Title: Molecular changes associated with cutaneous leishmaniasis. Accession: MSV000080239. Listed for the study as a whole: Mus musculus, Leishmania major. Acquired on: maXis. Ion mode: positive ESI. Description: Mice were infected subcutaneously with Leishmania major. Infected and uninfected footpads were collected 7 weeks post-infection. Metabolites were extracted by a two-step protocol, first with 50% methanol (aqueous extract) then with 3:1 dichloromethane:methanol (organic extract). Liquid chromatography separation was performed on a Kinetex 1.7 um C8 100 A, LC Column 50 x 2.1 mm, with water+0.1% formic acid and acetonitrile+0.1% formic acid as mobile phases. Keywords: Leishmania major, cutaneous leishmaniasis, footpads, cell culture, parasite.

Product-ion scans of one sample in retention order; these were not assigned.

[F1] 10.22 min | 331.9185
strong (>30%): 240.910 247.916 198.898 267.903
medium (5-30%): 213.889 179.883 150.971 243.932 279.112 255.895 278.872 153.012 218.919 219.989 233.919 308.907 89.943 223.901 280.924 156.996 180.889 142.984

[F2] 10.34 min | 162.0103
strong (>30%): 139.021
medium (5-30%): 137.033 116.974 90.948 97.008 78.999 121.967 84.059 141.016 98.982 102.970 92.951 103.964 114.978 117.984 91.057 100.940 103.013 121.011 79.056 105.037 108.957

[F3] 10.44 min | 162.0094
strong (>30%): 139.022 97.010
medium (5-30%): 121.969 116.973 84.961 117.982 120.985 121.011 126.968 141.015 132.976 105.049 108.962 133.003 157.029 157.044 80.052 138.032 155.965 101.018 142.980 93.961

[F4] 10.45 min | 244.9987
strong (>30%): 90.949 167.973 131.978
medium (5-30%): 108.960 173.988 150.969 203.941 219.997 154.969 120.988 133.966 153.007 193.986 158.984 114.098 116.986 137.972 149.960 204.950 107.953 135.030 227.938

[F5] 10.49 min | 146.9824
strong (>30%): 123.967
medium (5-30%): 99.007 77.013 84.963 111.047 142.026 120.081 114.980 105.072 88.956 101.008 79.005 115.014
